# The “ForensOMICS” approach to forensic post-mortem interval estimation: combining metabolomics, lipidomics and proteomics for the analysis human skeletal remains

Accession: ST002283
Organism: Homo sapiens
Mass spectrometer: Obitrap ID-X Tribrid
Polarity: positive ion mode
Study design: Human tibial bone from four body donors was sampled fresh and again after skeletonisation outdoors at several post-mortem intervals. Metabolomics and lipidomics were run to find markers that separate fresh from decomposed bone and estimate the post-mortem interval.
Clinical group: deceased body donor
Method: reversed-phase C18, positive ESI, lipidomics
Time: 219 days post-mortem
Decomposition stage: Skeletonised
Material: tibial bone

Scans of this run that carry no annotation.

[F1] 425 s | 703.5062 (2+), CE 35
strong (>30%): 564.505
medium (5-30%): 563.502
weak (<5%): 173.464 184.073 705.517

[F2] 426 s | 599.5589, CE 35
strong (>30%): 83.085 85.101 89.059 92.059 97.101 103.039 107.035 111.116 133.086 221.139 239.833 270.942 401.224 431.313 471.371

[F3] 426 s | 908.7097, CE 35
strong (>30%): 97.855 115.925 133.085 146.904 167.164 168.860 177.209 268.251 714.604 747.671 891.457

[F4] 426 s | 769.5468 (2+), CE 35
strong (>30%): 133.086 173.461 177.112
medium (5-30%): 184.073 199.125 221.138 229.651 243.151 265.164 283.175 309.190 341.341 353.216 355.793 385.368 397.243 761.029 761.532 769.544 916.560 1004.619 1049.653 1093.679 1124.828 1213.872 1256.897 1257.898 1345.946

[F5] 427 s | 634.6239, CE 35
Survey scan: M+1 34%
strong (>30%): 310.310 589.566
medium (5-30%): 308.294 325.321 327.336 334.310 336.326 351.337 353.353

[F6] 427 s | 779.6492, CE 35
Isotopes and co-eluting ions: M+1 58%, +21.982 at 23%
strong (>30%): 306.315 577.529
medium (5-30%): 278.283 365.353 366.337 369.347 411.358 595.539 601.529 619.539 637.549 737.638
weak (<5%): 130.086 254.284 308.330 323.341 338.305 341.316 352.320 393.349 730.030 760.971 779.657

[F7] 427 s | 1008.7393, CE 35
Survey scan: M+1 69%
strong (>30%): 113.042 119.850 131.958 162.810 177.112 177.815 188.171 211.751 315.268 358.064 363.657 454.879 698.457 913.953

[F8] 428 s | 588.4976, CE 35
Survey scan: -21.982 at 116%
strong (>30%): 588.501
weak (<5%): 81.081 89.060 95.085 212.960 525.701 570.488

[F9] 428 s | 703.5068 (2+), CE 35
strong (>30%): 563.502
medium (5-30%): 133.085 173.459
weak (<5%): 177.112

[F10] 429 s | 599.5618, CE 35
strong (>30%): 83.085 85.101 89.059 95.085 97.101 133.086 159.058 299.066 581.537 599.553
medium (5-30%): 81.070 125.132 224.962 352.683 528.997 554.265

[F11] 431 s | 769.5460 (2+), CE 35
strong (>30%): 133.086 173.457 177.112 221.138
medium (5-30%): 173.466 175.096 178.115 184.073 199.125 229.651 265.163 297.315 309.190 341.341 353.216 385.368 761.034 761.537 769.547 916.563 960.596 1004.620 1048.646 1049.648 1088.377 1257.907 1293.272 1300.931

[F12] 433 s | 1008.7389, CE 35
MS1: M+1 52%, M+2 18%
strong (>30%): 124.002 126.080 128.144 133.085 189.027 191.856 236.137 429.396 455.521 505.895

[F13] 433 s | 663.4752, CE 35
strong (>30%): 136.061
medium (5-30%): 137.058 137.065 237.090 327.077 383.141 439.203 495.266 551.328 607.390
weak (<5%): 81.070

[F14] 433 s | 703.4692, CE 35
strong (>30%): 89.060 133.087
medium (5-30%): 85.102 87.044 117.091 177.113 184.073 221.140 703.474
weak (<5%): 89.878 90.864 92.880 97.101 101.944 115.075 131.065 155.100 199.126 265.166 323.032 341.343 353.218 385.369 459.700 476.429 504.311 541.542 686.515

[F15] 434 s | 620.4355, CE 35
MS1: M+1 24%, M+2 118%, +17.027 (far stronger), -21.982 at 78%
strong (>30%): 89.059 603.409 620.440
medium (5-30%): 109.995 114.108 121.065 133.085 145.827 177.112 182.014 187.216 227.200 233.189 239.148 277.216 320.835 357.718 491.285 516.732 566.249 602.570

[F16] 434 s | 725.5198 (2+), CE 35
strong (>30%): 133.085 173.464 177.112
medium (5-30%): 173.454 199.125 221.138 222.141 226.591 236.148 237.152 267.224 296.987 297.315 309.190 320.109 341.341 385.366 425.962 472.364 473.366 488.396 489.398 527.070 597.143 717.506 725.521 786.695 1169.835

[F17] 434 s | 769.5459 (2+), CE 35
strong (>30%): 133.086 173.458 173.467
medium (5-30%): 133.670 135.827 143.728 145.924 149.769 173.974 177.112 225.982 249.940 305.600 324.543 328.302 330.360 350.862 362.319 418.852 440.521 911.413 1034.432

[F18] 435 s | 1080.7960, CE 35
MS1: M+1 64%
strong (>30%): 133.086 177.112 188.217 233.253 334.661 339.011 413.100 475.005 559.990 565.493 638.604 864.838

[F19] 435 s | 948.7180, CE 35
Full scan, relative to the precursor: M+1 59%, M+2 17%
strong (>30%): 106.102 133.085 142.999 223.007 634.346 889.939 932.687

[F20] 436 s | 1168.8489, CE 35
strong (>30%): 109.070 113.864 133.086 152.806 158.797 160.863 260.793 369.767 396.757 430.205 448.053 497.839 541.023 564.216 579.204 914.353

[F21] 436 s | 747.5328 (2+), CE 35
strong (>30%): 133.086 173.460 184.073
medium (5-30%): 134.089 163.878 177.112 177.680 178.115 199.627 221.138 239.667 382.564 549.334 563.557 576.319 639.004 731.542 749.529 1029.787 1082.789 1149.121
weak (<5%): 132.855 150.503 161.638 184.065 192.233

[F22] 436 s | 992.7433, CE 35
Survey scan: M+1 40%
strong (>30%): 133.085 177.112 386.372 875.510 921.037 976.720
medium (5-30%): 98.091 118.991 134.130 182.049 197.797 297.980 535.179 967.579

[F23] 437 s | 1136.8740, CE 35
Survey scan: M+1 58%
strong (>30%): 309.278 1136.871
weak (<5%): 106.949 129.869 248.947 297.302 577.780

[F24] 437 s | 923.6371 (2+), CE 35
strong (>30%): 173.461 383.279 397.295 401.289 415.305
medium (5-30%): 148.548 177.112 203.682 216.259 229.144 296.460 313.274 387.272 565.518 588.905 727.572 861.539 1137.333 1708.914

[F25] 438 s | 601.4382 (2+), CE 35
strong (>30%): 133.086 173.455 173.465 177.112
medium (5-30%): 114.410 117.737 122.169 125.983 127.385 131.243 141.637 144.983 146.528 156.007 165.962 166.131 205.105 209.811 221.138 256.732 341.192 392.306 404.963 416.255 509.982 629.714 1073.046

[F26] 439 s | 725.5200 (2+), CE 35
strong (>30%): 133.086 173.462 177.112
medium (5-30%): 134.089 140.404 150.492 173.904 175.096 184.970 221.138 229.651 236.333 240.890 311.626 342.344 473.365 474.368 727.026 727.525 727.628 1159.471 1170.854 1258.900

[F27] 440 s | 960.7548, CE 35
strong (>30%): 96.998 104.099 131.885 297.290 307.710 375.270 407.394 445.695 537.371 855.047 876.113

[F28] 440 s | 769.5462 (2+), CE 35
strong (>30%): 133.085 173.460 177.112
medium (5-30%): 134.089 147.337 147.346 147.356 147.367 147.377 147.385 155.098 160.283 160.575 175.043 184.073 199.125 219.122 221.137 341.341 353.216 575.713 580.537 704.087 761.031 761.535 769.536 885.485 1396.426

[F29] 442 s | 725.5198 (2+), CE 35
strong (>30%): 133.085 173.461 177.112
medium (5-30%): 124.080 131.070 175.096 199.125 221.138 229.651 236.148 251.665 265.164 283.175 341.341 353.216 385.367 590.864 717.006 717.505 725.520 828.514 872.540 916.563 1004.614 1081.794 1124.825 1168.839 1169.854

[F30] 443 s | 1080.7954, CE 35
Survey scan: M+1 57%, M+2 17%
strong (>30%): 133.085 177.111 212.023 283.175 326.304 405.055 447.129 589.932 782.196 841.478 1007.329 1064.770
medium (5-30%): 117.154 122.995 124.835 143.023 149.979 169.163 234.795
